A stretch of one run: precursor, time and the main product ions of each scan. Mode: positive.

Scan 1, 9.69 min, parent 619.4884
(104.1085,12)
(115.0381,13)
(147.0172,9)
(195.0009,8)
(231.0775,9)
(231.1168,9)
(231.1712,9)
(247.1174,8)
(260.2817,9)
(264.1897,9)
(307.1451,10)
(321.1459,9)
(321.2337,32)
(322.2435,16)
(327.3312,10)
(333.9895,8)
(335.2076,9)
(335.2440,9)
(339.2548,16)
(365.2334,8)
(385.3257,10)
(449.3443,8)
(480.3615,9)
(491.3197,8)
(531.4094,8)
(615.6292,8)
(617.4767,13)
(619.4847,100)

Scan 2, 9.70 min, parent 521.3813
(132.8493,12)
(137.0986,13)
(166.0912,11)
(182.8976,12)
(184.0689,11)
(200.8629,13)
(209.1147,15)
(224.1946,12)
(226.1425,13)
(254.0404,11)
(254.1576,13)
(254.9283,11)
(264.2643,11)
(267.1222,13)
(268.3061,13)
(275.1183,10)
(286.2581,11)
(300.7306,11)
(313.2683,10)
(315.2881,14)
(326.3073,12)
(339.1612,12)
(371.1574,14)
(405.2900,12)
(458.3990,14)
(478.3642,10)
(479.3778,12)
(521.3820,100)

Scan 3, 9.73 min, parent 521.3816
(99.0521,9)
(119.0904,8)
(140.0872,7)
(149.0906,7)
(155.0819,7)
(175.1396,8)
(191.9018,7)
(214.0900,7)
(221.1720,8)
(240.9075,9)
(252.1367,10)
(258.2049,7)
(265.1506,8)
(266.1517,8)
(269.8911,7)
(297.8249,7)
(313.2715,15)
(374.8471,7)
(377.2939,14)
(377.3375,7)
(381.2011,7)
(381.3214,9)
(382.3003,6)
(449.3197,7)
(479.3476,6)
(518.3987,8)
(519.2681,7)
(521.3825,100)

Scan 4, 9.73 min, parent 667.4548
(87.0457,9)
(97.0972,7)
(133.1267,7)
(135.1204,7)
(147.0177,8)
(173.1616,8)
(183.1155,9)
(203.0609,7)
(227.1272,7)
(258.1634,8)
(276.2076,7)
(317.2071,18)
(318.2036,10)
(337.2713,12)
(339.2926,8)
(352.1702,7)
(352.2186,8)
(353.2314,8)
(353.2657,9)
(373.2343,10)
(415.2613,7)
(595.4672,8)
(614.2104,7)
(621.3124,7)
(664.4803,14)
(664.8516,8)
(665.4979,36)
(667.4509,100)

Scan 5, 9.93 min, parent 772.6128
(58.0509,8)
(87.0444,6)
(89.0609,7)
(111.1120,6)
(115.0756,7)
(124.0828,8)
(131.0352,8)
(137.9984,6)
(146.9853,6)
(175.1298,6)
(177.1084,10)
(184.0726,100)
(184.8949,5)
(194.9936,9)
(201.9459,5)
(287.2474,6)
(311.2627,6)
(339.2950,5)
(341.3005,6)
(461.2855,6)
(497.3658,5)
(520.3956,7)
(591.5240,10)
(633.5081,6)
(661.6189,6)
(710.4369,6)
(769.5430,5)
(772.6205,8)

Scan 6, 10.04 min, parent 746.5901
(99.0795,7)
(123.1108,7)
(124.9975,7)
(184.0724,100)
(184.1053,6)
(185.0782,12)
(211.0348,7)
(245.2247,14)
(247.2422,6)
(265.2681,8)
(267.2646,7)
(283.9851,6)
(310.3022,6)
(317.0854,6)
(322.1902,6)
(339.2980,6)
(354.2390,5)
(358.9237,6)
(375.9785,6)
(417.0446,6)
(521.3807,6)
(537.4796,7)
(563.5125,7)
(603.5404,8)
(604.5400,9)
(605.5502,13)
(607.5484,9)
(744.5149,6)

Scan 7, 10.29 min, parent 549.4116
(81.0655,12)
(98.0573,13)
(123.0735,10)
(135.0995,13)
(135.1157,12)
(142.9325,21)
(144.9926,13)
(184.8896,10)
(185.8884,11)
(209.1167,30)
(211.1882,12)
(264.2751,18)
(265.1385,12)
(265.2863,11)
(278.2462,12)
(279.2751,10)
(281.2960,13)
(282.2765,12)
(341.3076,12)
(342.2983,10)
(407.2589,14)
(407.3151,10)
(412.3616,11)
(504.5070,11)
(547.4005,13)
(547.4355,10)
(547.5322,13)
(549.4124,100)

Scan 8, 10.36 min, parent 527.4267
(107.9672,11)
(137.0056,10)
(184.0716,13)
(190.9062,13)
(200.1564,11)
(209.1508,14)
(212.9426,17)
(223.0918,10)
(241.0740,11)
(242.2793,16)
(243.1557,11)
(284.2974,10)
(290.9862,11)
(295.0525,11)
(342.3022,10)
(393.3355,16)
(394.3296,10)
(399.3787,10)
(401.2918,11)
(410.3943,11)
(436.5347,11)
(442.3604,14)
(463.0158,14)
(467.2773,12)
(483.3905,11)
(492.4445,11)
(524.2764,10)
(527.4271,100)

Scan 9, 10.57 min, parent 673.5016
(81.0783,14)
(82.0694,10)
(85.0257,12)
(86.1051,16)
(95.0844,9)
(101.0686,9)
(108.0853,10)
(116.9054,10)
(119.0841,19)
(120.0842,10)
(147.1120,10)
(149.0133,10)
(171.0964,10)
(173.1280,9)
(182.9814,12)
(251.2416,9)
(261.0241,10)
(262.2524,10)
(279.2428,9)
(301.2867,9)
(336.2189,15)
(373.1680,9)
(392.2531,10)
(467.3730,12)
(494.4045,12)
(670.5361,14)
(671.4870,22)
(673.5037,100)

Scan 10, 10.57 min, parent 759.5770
(110.0701,8)
(125.0179,9)
(146.9842,10)
(147.0758,9)
(157.0242,9)
(161.1133,9)
(177.1081,10)
(184.0740,100)
(200.1232,9)
(207.0923,8)
(212.1259,10)
(233.1803,8)
(247.2528,10)
(255.0655,8)
(313.2003,9)
(329.2053,8)
(335.2162,9)
(350.3268,10)
(378.2232,9)
(424.7913,8)
(445.2930,10)
(591.4105,9)
(623.4794,12)
(661.6010,14)
(745.6338,9)
(757.5947,24)
(757.6801,9)
(759.5735,76)

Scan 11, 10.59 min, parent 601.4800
(62.0246,6)
(109.0981,5)
(133.0809,12)
(139.1032,7)
(164.0762,5)
(205.0971,6)
(208.1288,7)
(226.8698,6)
(235.0108,7)
(243.1528,6)
(263.1734,6)
(264.2613,7)
(283.1826,5)
(285.2483,8)
(304.2367,7)
(313.8747,6)
(321.2402,46)
(321.2891,8)
(322.2418,17)
(425.2414,6)
(437.3628,6)
(475.3348,6)
(533.3323,7)
(545.3815,5)
(561.3928,6)
(599.4240,5)
(599.4820,6)
(601.4756,100)

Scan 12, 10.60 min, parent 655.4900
(78.0391,8)
(89.0574,9)
(90.9717,9)
(92.0538,8)
(95.0823,12)
(119.0829,22)
(125.0977,9)
(145.1030,9)
(162.8080,8)
(195.1374,8)
(206.8917,9)
(233.0311,8)
(277.2197,10)
(293.2151,9)
(319.2187,14)
(337.2751,11)
(337.3189,10)
(343.2152,8)
(415.3223,9)
(450.2432,8)
(486.8103,8)
(487.3324,10)
(538.3296,9)
(539.0539,8)
(540.3193,9)
(623.4630,20)
(653.4954,14)
(655.4888,100)

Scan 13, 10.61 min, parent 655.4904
(87.0984,11)
(90.9755,11)
(101.0705,12)
(109.0960,12)
(110.1033,12)
(119.0817,19)
(133.0603,12)
(175.8639,11)
(194.0088,11)
(221.1219,13)
(243.2334,11)
(254.7160,11)
(255.1223,12)
(264.2711,12)
(265.2123,11)
(282.0630,11)
(284.2675,12)
(307.1876,12)
(317.2223,12)
(319.2245,16)
(352.8161,11)
(354.9102,11)
(448.8102,12)
(568.0203,11)
(623.4720,16)
(652.7566,13)
(653.4093,11)
(655.4894,100)

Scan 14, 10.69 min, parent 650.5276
(97.0989,22)
(117.0855,26)
(121.0944,22)
(123.1197,32)
(139.9763,23)
(149.1295,24)
(153.0484,22)
(159.0301,22)
(163.1451,21)
(173.0802,25)
(175.1534,23)
(226.9859,26)
(233.2309,22)
(263.2404,36)
(264.2578,23)
(264.3123,22)
(275.1958,29)
(305.7460,22)
(311.0943,23)
(317.2533,23)
(335.2091,23)
(335.2553,40)
(337.2773,32)
(341.3041,38)
(508.3559,24)
(647.3925,24)
(647.4803,100)
(648.4830,76)

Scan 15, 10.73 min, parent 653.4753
(87.0521,8)
(101.0750,8)
(121.1015,6)
(162.1012,8)
(163.1380,6)
(171.0390,6)
(176.0750,8)
(189.1252,6)
(194.0643,6)
(243.2087,6)
(261.2269,8)
(279.2258,6)
(293.2084,6)
(317.2124,8)
(329.3419,6)
(331.3399,6)
(333.1952,6)
(336.2538,8)
(337.2742,9)
(339.2694,6)
(369.2036,6)
(371.2652,6)
(375.2671,6)
(413.3034,6)
(490.3608,6)
(650.5082,9)
(651.5161,12)
(653.4770,100)

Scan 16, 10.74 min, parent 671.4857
(132.1035,13)
(149.1296,11)
(160.9138,14)
(170.9558,11)
(207.1149,14)
(245.2298,12)
(265.2544,11)
(275.2012,14)
(277.2165,17)
(306.2511,13)
(311.2881,13)
(333.9068,11)
(334.2104,12)
(339.2837,18)
(340.2938,11)
(342.3137,17)
(383.3313,11)
(421.7194,12)
(467.3479,14)
(480.7897,12)
(494.4101,13)
(500.8800,11)
(533.5391,11)
(601.4394,11)
(621.5488,11)
(636.5154,11)
(669.4702,19)
(671.4842,100)

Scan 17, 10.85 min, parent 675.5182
(81.0675,11)
(86.1032,14)
(111.1174,10)
(124.0846,11)
(142.0803,12)
(143.1081,10)
(169.1155,12)
(189.1637,9)
(195.1042,10)
(207.2037,11)
(279.2260,9)
(299.1980,11)
(317.2155,10)
(320.2605,10)
(335.2198,18)
(337.2802,14)
(341.3058,16)
(343.2190,9)
(354.2809,10)
(355.2064,11)
(364.2588,11)
(521.4545,9)
(533.4508,16)
(551.4572,10)
(638.2021,9)
(672.4881,34)
(673.5001,57)
(675.5180,100)

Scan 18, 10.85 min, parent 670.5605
(85.0953,32)
(97.0993,32)
(120.9658,32)
(126.0959,31)
(133.0788,30)
(135.1183,32)
(137.0454,30)
(145.1031,29)
(158.9630,35)
(167.0665,36)
(181.0985,30)
(188.1234,29)
(227.1294,100)
(229.1362,31)
(245.2231,30)
(248.2601,34)
(275.1935,54)
(277.2150,89)
(333.2048,35)
(339.2903,62)
(342.3102,32)
(351.2656,30)
(352.2552,31)
(353.2796,30)
(404.7765,36)
(443.2857,35)
(469.3603,29)
(520.3702,33)

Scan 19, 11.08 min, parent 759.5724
(87.0408,7)
(92.8737,5)
(99.0790,4)
(107.0397,4)
(115.0725,4)
(132.1057,4)
(145.0621,4)
(157.1219,8)
(171.1298,4)
(184.0721,19)
(195.1900,4)
(253.0713,9)
(254.0758,6)
(255.0776,6)
(273.1896,4)
(299.2227,4)
(343.2149,4)
(371.2495,4)
(511.2406,4)
(574.4727,4)
(631.4922,9)
(647.4437,9)
(697.4689,4)
(719.4953,5)
(723.3716,5)
(757.5338,6)
(757.5965,5)
(759.5748,100)

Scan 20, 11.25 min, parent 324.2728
(80.9530,9)
(99.0112,8)
(100.0141,7)
(112.0197,11)
(126.0341,6)
(142.0660,9)
(152.0055,6)
(157.0589,10)
(157.0888,7)
(162.1291,6)
(176.1462,8)
(182.1030,7)
(183.1103,9)
(199.0950,4)
(235.1268,8)
(243.2615,3)
(247.8812,8)
(252.1086,5)
(254.1391,7)
(269.1702,8)
(283.1894,8)
(284.3079,6)
(289.1415,4)
(292.1305,10)
(309.1874,6)
(322.3628,8)
(324.2726,100)

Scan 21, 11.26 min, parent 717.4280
(82.9415,11)
(169.0275,11)
(184.0774,12)
(193.1560,18)
(223.1486,11)
(243.1351,10)
(246.1691,10)
(296.0782,10)
(364.1544,11)
(420.2575,12)
(441.2132,15)
(496.2065,10)
(497.2785,100)
(498.2794,50)
(499.2682,12)
(501.5033,10)
(523.6447,10)
(537.2512,10)
(577.5178,14)
(629.4663,12)
(655.5089,11)
(656.4989,12)
(657.5001,31)
(661.3480,15)
(702.7192,10)
(707.4910,10)
(715.5906,11)
(717.4210,39)

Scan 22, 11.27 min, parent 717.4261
(131.0911,15)
(133.0970,14)
(137.0919,13)
(151.1098,21)
(184.0962,15)
(192.1720,15)
(193.1515,14)
(203.1263,12)
(215.1037,14)
(221.1072,13)
(233.1821,14)
(293.1949,17)
(337.3484,13)
(342.3075,14)
(377.2762,14)
(441.2180,17)
(497.2799,100)
(498.2828,19)
(499.2932,13)
(501.0893,14)
(552.4236,15)
(559.5153,13)
(655.4991,22)
(656.5107,26)
(657.5075,38)
(681.3420,13)
(682.4789,14)
(717.4297,24)

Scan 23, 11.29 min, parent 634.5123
(87.0408,12)
(95.0831,13)
(121.1011,12)
(123.1287,12)
(131.9617,13)
(133.0991,12)
(177.1219,13)
(179.1424,20)
(221.1511,12)
(221.2103,12)
(242.1925,12)
(263.2086,15)
(265.2479,15)
(277.2169,18)
(294.2232,14)
(309.8233,12)
(339.2930,20)
(340.2894,24)
(349.2216,11)
(351.2507,15)
(351.8791,12)
(452.3710,15)
(495.4332,17)
(517.4438,12)
(615.4937,54)
(630.4683,14)
(631.4901,100)
(632.4932,51)

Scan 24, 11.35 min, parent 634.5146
(81.0693,13)
(87.0433,14)
(108.0976,21)
(151.1084,15)
(151.1269,13)
(162.0481,17)
(162.1342,15)
(171.1197,17)
(217.0382,13)
(221.1522,24)
(241.1918,18)
(275.2128,14)
(277.2141,59)
(278.2205,57)
(294.2000,14)
(309.3553,16)
(324.8947,14)
(331.0399,14)
(341.2936,21)
(351.2512,69)
(374.2322,17)
(430.4061,13)
(513.1851,14)
(514.3837,17)
(576.5139,15)
(631.4841,100)
(632.4919,86)
(634.5054,23)

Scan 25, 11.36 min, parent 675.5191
(90.9737,10)
(151.1123,11)
(162.9960,15)
(173.1305,11)
(244.8485,11)
(261.2187,19)
(279.2460,10)
(282.2871,9)
(287.2518,11)
(296.1502,10)
(334.2014,20)
(335.2206,21)
(335.2561,12)
(349.3080,9)
(353.1639,12)
(366.2801,11)
(390.2593,10)
(391.2407,15)
(439.2978,10)
(535.5021,10)
(548.4039,12)
(563.4866,9)
(564.4213,10)
(643.4559,10)
(660.5936,9)
(673.5003,100)
(673.6279,9)
(675.5171,99)

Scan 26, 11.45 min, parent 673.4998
(87.0426,10)
(93.0634,7)
(100.0814,7)
(109.0937,9)
(121.0945,8)
(129.0526,11)
(176.0640,7)
(195.1148,7)
(201.0487,7)
(206.8856,9)
(216.9204,7)
(223.1539,9)
(226.9562,7)
(252.8850,8)
(264.2705,8)
(333.2039,11)
(335.2173,7)
(337.2383,7)
(341.3023,8)
(342.3056,9)
(391.2379,7)
(564.6180,7)
(618.4637,7)
(628.8190,7)
(655.4915,10)
(655.5873,7)
(671.9346,7)
(673.5015,100)

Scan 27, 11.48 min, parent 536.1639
(147.0645,14)
(149.0424,24)
(234.0209,14)
(250.2506,28)
(262.2512,90)
(263.2611,12)
(264.2596,15)
(280.2549,15)
(281.0504,31)
(281.2937,23)
(282.0535,18)
(282.2777,38)
(283.0569,17)
(284.1763,13)
(299.0629,100)
(299.3024,17)
(300.0641,46)
(300.3060,13)
(301.0598,26)
(344.9808,15)
(359.0262,29)
(415.0380,46)
(417.0295,24)
(503.1097,49)
(504.1054,13)
(516.3541,15)
(518.4855,21)
(519.1436,12)

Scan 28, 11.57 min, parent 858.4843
(83.9167,13)
(91.0535,12)
(99.0402,11)
(119.0839,83)
(120.0871,22)
(129.0584,12)
(133.0672,11)
(135.0746,22)
(184.0749,19)
(200.1149,12)
(205.1631,12)
(213.0042,13)
(279.0963,13)
(285.1805,15)
(387.1870,18)
(390.8019,12)
(413.2138,26)
(414.2126,13)
(415.2165,13)
(427.2529,100)
(428.2540,42)
(429.2521,28)
(539.2875,15)
(573.3107,31)
(574.3104,13)
(841.4901,13)
(842.4644,13)
(843.4473,15)

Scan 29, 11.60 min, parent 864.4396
(87.0427,15)
(112.0433,24)
(120.9897,18)
(208.8918,13)
(263.0765,15)
(281.1264,16)
(318.0192,15)
(371.1577,13)
(385.2326,15)
(397.7715,18)
(413.2141,14)
(430.2545,26)
(502.9505,16)
(570.9469,14)
(583.9590,13)
(586.4885,17)
(603.5565,13)
(617.5601,14)
(630.4759,15)
(633.5293,15)
(645.4935,13)
(679.0135,14)
(725.0784,15)
(749.5999,15)
(792.0261,18)
(860.6401,19)
(861.6591,19)
(864.4365,100)

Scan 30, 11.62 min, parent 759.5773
(101.0705,14)
(117.0966,17)
(124.0881,11)
(162.9882,13)
(176.1382,12)
(184.0723,100)
(190.9009,14)
(201.1196,12)
(216.9205,11)
(218.9163,11)
(229.1481,20)
(253.1828,13)
(278.2467,11)
(288.9453,12)
(295.2304,13)
(313.2763,13)
(317.1692,12)
(328.8839,13)
(379.2052,12)
(387.0376,13)
(480.3190,13)
(502.3447,14)
(632.4883,28)
(633.5016,17)
(634.5109,16)
(635.5077,14)
(643.6115,12)
(759.5878,30)

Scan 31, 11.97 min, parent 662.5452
(85.1027,6)
(95.0805,5)
(111.0629,5)
(118.0927,5)
(218.1554,5)
(235.1574,6)
(241.1856,5)
(260.2409,5)
(264.1162,6)
(264.2261,5)
(264.2686,28)
(265.2805,6)
(287.9530,5)
(293.2087,5)
(306.2896,6)
(319.2262,9)
(339.2887,5)
(341.3020,8)
(433.4303,5)
(439.3693,5)
(461.3586,7)
(487.3636,5)
(546.4783,6)
(641.5168,7)
(658.4981,8)
(659.5217,100)
(660.5243,70)
(662.5355,8)

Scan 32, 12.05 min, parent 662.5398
(105.0666,13)
(123.0784,13)
(123.1137,13)
(134.9984,12)
(170.1176,12)
(177.1267,16)
(209.1256,12)
(243.2960,12)
(264.2686,21)
(318.2364,11)
(319.2252,15)
(325.1747,11)
(328.3008,12)
(336.3347,13)
(341.3000,22)
(342.3084,14)
(375.2543,11)
(383.1375,12)
(434.3293,13)
(439.2108,12)
(462.3759,20)
(462.4186,14)
(514.9796,11)
(595.5562,14)
(658.5084,26)
(659.5209,90)
(660.5219,100)
(662.5417,37)

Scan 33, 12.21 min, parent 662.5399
(138.1081,13)
(156.1751,14)
(165.1443,16)
(174.0019,15)
(191.1420,18)
(211.2023,16)
(216.9289,15)
(233.1700,13)
(253.2705,15)
(254.2395,16)
(283.2720,16)
(301.2232,18)
(319.2130,28)
(335.2546,16)
(337.2120,14)
(337.2741,17)
(354.9989,14)
(378.2291,18)
(385.3604,18)
(411.3443,17)
(433.3237,16)
(439.4584,15)
(490.3811,14)
(548.4760,18)
(659.5100,100)
(659.5983,19)
(660.5271,85)
(662.5422,50)

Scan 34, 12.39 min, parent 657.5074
(109.0650,7)
(121.1028,8)
(213.0708,8)
(216.9278,9)
(219.1755,7)
(235.0234,7)
(262.9384,9)
(270.1366,7)
(275.8053,7)
(277.2168,7)
(297.6848,9)
(317.2065,7)
(318.2182,7)
(319.2168,7)
(326.3297,8)
(328.9240,7)
(333.2028,7)
(337.3268,8)
(341.1198,7)
(373.2398,15)
(383.3162,7)
(457.3326,9)
(462.9655,7)
(587.4769,21)
(588.4582,13)
(590.4777,7)
(593.5441,7)
(657.5048,100)

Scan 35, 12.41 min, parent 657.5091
(87.0375,6)
(97.0623,7)
(155.9625,6)
(190.0318,6)
(205.1149,6)
(218.9229,7)
(239.1037,7)
(243.2838,8)
(254.7834,6)
(304.9211,7)
(315.7556,8)
(317.2086,18)
(321.2438,7)
(339.2834,7)
(340.3058,6)
(341.8918,6)
(345.1673,8)
(371.2433,6)
(373.2377,7)
(390.9437,7)
(441.3893,6)
(454.8838,7)
(461.3809,7)
(505.3358,7)
(555.4990,6)
(587.4702,13)
(588.4707,6)
(657.5094,100)

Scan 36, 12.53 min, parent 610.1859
(133.0857,12)
(149.0418,12)
(162.0533,13)
(167.0615,12)
(216.9387,13)
(223.0816,12)
(228.9649,14)
(239.0984,13)
(255.2274,26)
(281.0485,24)
(282.3141,56)
(283.2633,20)
(285.0063,39)
(286.0067,13)
(296.3248,14)
(299.0635,27)
(301.0699,12)
(355.0688,100)
(355.1505,12)
(356.0724,40)
(357.0682,15)
(376.0728,14)
(401.9877,23)
(402.9662,12)
(419.0062,11)
(520.5825,17)
(521.5853,17)
(607.4270,14)

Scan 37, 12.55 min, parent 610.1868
(147.0624,14)
(149.0457,23)
(167.0543,8)
(216.9241,12)
(221.0837,26)
(222.0872,8)
(239.0970,32)
(240.0965,9)
(241.0934,9)
(267.0002,26)
(281.0517,18)
(282.0526,9)
(282.3158,16)
(283.0428,12)
(285.0111,46)
(286.0131,10)
(287.0079,17)
(299.0629,63)
(301.0582,9)
(303.0222,9)
(344.9838,12)
(355.0732,100)
(356.0735,34)
(357.0700,21)
(402.9786,10)
(416.0411,9)
(418.9984,18)
(419.9973,9)

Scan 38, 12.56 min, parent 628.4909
(90.9720,12)
(110.0933,15)
(151.1616,13)
(157.1216,12)
(157.1416,15)
(161.0783,16)
(186.9560,17)
(186.9968,10)
(203.1836,12)
(217.8419,13)
(227.2121,12)
(239.2237,13)
(239.2760,15)
(242.8500,13)
(251.8601,15)
(260.1293,12)
(313.2753,23)
(314.2740,11)
(320.2258,11)
(356.0696,12)
(356.9930,11)
(418.1768,16)
(489.2362,15)
(542.6990,14)
(560.5019,100)
(561.5023,62)
(590.3630,14)
(593.5261,13)

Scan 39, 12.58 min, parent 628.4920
(95.0847,14)
(133.0862,14)
(162.9937,12)
(174.9618,13)
(208.8992,12)
(214.2251,14)
(216.9159,11)
(218.9204,12)
(242.2869,11)
(256.0961,11)
(313.2782,15)
(327.7833,14)
(338.2816,12)
(339.2878,12)
(355.0656,15)
(355.2941,13)
(399.2063,12)
(451.3683,15)
(507.4482,12)
(542.5609,11)
(559.3016,11)
(560.5046,100)
(560.6141,14)
(561.5073,66)
(562.5010,12)
(563.4700,11)
(572.5521,20)
(625.3240,14)

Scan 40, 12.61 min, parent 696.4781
(80.9460,7)
(103.0731,6)
(180.0382,6)
(203.1266,8)
(216.1695,7)
(218.9138,6)
(233.0499,7)
(243.2433,7)
(268.2712,6)
(311.2930,6)
(314.1678,7)
(323.1490,7)
(327.3290,7)
(355.8553,6)
(478.6572,7)
(503.2997,6)
(560.5009,100)
(560.5715,9)
(561.4128,6)
(561.5053,35)
(562.5051,17)
(593.3703,6)
(639.5092,7)
(640.5110,7)
(640.5905,6)
(645.5306,6)
(694.4736,8)
(694.6180,7)

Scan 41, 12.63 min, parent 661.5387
(79.0505,15)
(117.0902,13)
(133.0834,15)
(135.0768,12)
(141.1104,12)
(151.0952,13)
(189.1418,12)
(199.7941,14)
(227.2594,18)
(228.1893,12)
(240.2357,13)
(264.2661,13)
(295.1665,12)
(307.2854,11)
(313.2731,12)
(313.7025,13)
(383.3160,10)
(440.3744,12)
(495.4364,14)
(523.0400,12)
(524.4685,12)
(590.5064,12)
(592.1790,10)
(605.3071,13)
(658.1774,14)
(659.2998,12)
(659.5237,100)
(661.5363,44)

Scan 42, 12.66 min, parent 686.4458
(89.0536,7)
(121.1057,11)
(133.0856,8)
(150.0997,8)
(177.1105,15)
(205.1049,10)
(221.0806,8)
(227.1364,8)
(256.7506,9)
(264.2711,8)
(283.1726,9)
(309.2292,7)
(336.3741,10)
(345.2439,9)
(355.1837,7)
(383.1251,8)
(416.1331,8)
(519.4000,7)
(527.4132,8)
(533.3234,9)
(560.5015,100)
(560.7009,9)
(561.5071,19)
(613.4969,8)
(683.5353,9)
(684.4901,8)
(684.5327,8)
(686.4485,9)

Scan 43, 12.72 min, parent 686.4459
(109.1002,10)
(120.9635,9)
(149.0810,8)
(177.1184,12)
(217.1903,8)
(231.1657,10)
(286.0634,10)
(286.9214,8)
(341.3103,8)
(371.3418,8)
(383.3157,9)
(426.0248,8)
(476.9703,9)
(483.4391,10)
(503.6823,11)
(543.4429,8)
(560.4042,9)
(560.5046,100)
(560.5663,12)
(561.5028,29)
(562.5111,13)
(565.5500,9)
(578.8307,9)
(615.4580,9)
(623.0215,9)
(683.5236,18)
(684.5201,15)
(684.5996,17)

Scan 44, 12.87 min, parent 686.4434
(140.9100,13)
(151.0759,17)
(162.9987,17)
(176.0622,13)
(185.9867,16)
(214.1460,22)
(216.9214,14)
(221.1402,20)
(221.9835,15)
(225.2206,15)
(241.2231,13)
(258.9281,14)
(264.2782,17)
(344.2334,13)
(436.7148,17)
(475.4098,13)
(496.2960,15)
(501.9673,14)
(554.3281,18)
(560.5046,40)
(561.4832,14)
(561.5103,34)
(561.5497,14)
(586.9863,14)
(620.7476,13)
(621.5403,14)
(684.5300,20)
(686.4343,100)

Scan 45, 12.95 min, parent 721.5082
(117.0881,7)
(132.9824,7)
(177.1105,6)
(184.0769,6)
(203.1319,6)
(216.9297,6)
(268.8506,6)
(302.0253,6)
(337.0636,5)
(361.2676,5)
(419.0092,5)
(430.1132,6)
(480.8901,6)
(495.2727,13)
(496.2690,6)
(519.9257,6)
(528.3633,7)
(551.3221,12)
(552.6854,5)
(560.5002,6)
(608.3736,10)
(663.4520,13)
(663.5360,6)
(664.3983,6)
(664.4988,6)
(685.4344,100)
(686.4292,11)
(719.6510,6)

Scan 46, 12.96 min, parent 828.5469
(97.0992,4)
(124.0879,8)
(125.0883,6)
(126.0333,5)
(148.0876,6)
(162.9933,4)
(163.0954,5)
(163.1254,6)
(164.1181,11)
(165.1123,39)
(165.9225,4)
(166.0576,6)
(166.0960,100)
(167.1006,23)
(168.0952,4)
(170.0888,5)
(171.1378,6)
(182.0466,4)
(352.8985,5)
(426.9528,5)
(438.7977,4)
(491.1272,4)
(547.0312,4)
(614.4772,4)
(660.5233,4)
(661.5286,5)
(664.4905,5)
(685.4315,8)

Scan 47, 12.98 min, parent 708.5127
(172.1148,5)
(226.9572,4)
(259.8341,5)
(275.0072,4)
(290.6820,5)
(301.1973,4)
(330.9861,5)
(334.2854,5)
(383.1365,5)
(440.2131,7)
(495.2669,49)
(496.2693,20)
(497.2693,5)
(551.3286,100)
(552.3328,36)
(553.3371,13)
(607.0994,5)
(607.3020,4)
(607.3914,90)
(608.3976,31)
(609.3968,13)
(612.4155,5)
(663.2340,5)
(663.4532,94)
(664.4568,27)
(665.4543,12)
(686.4327,4)
(708.5076,5)

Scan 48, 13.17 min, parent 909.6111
(87.9764,9)
(124.0839,46)
(135.0005,10)
(198.8595,9)
(206.0550,11)
(206.1395,22)
(226.9527,12)
(244.1522,10)
(246.1535,11)
(247.1660,100)
(248.1710,31)
(274.9738,9)
(283.0215,16)
(357.0783,11)
(358.8724,10)
(420.8995,10)
(422.8839,9)
(429.1039,12)
(523.9723,9)
(565.9759,9)
(585.4691,11)
(627.2714,9)
(628.5425,16)
(631.6003,9)
(703.6364,9)
(754.2069,11)
(770.5135,9)
(907.5347,16)

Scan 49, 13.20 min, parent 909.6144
(124.0853,65)
(124.1103,7)
(125.0911,6)
(144.1134,6)
(163.8396,8)
(175.0058,7)
(184.0747,8)
(206.1419,9)
(211.8190,8)
(218.9149,8)
(226.9520,23)
(243.2802,6)
(247.1666,100)
(248.1683,16)
(249.0721,6)
(283.0175,13)
(283.2565,7)
(305.9836,6)
(493.3812,7)
(547.5011,7)
(552.7184,7)
(614.8028,6)
(628.5168,7)
(629.5406,9)
(630.5613,9)
(782.5866,7)
(783.5911,7)
(907.5289,6)

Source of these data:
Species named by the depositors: Homo sapiens
Mass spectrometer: maXis
Preparation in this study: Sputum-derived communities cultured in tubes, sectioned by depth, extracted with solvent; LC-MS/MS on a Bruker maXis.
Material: sputum culture section
Treatment: untreated
Title: 3D WinCF Tubes
Keywords: cystic fibrosis
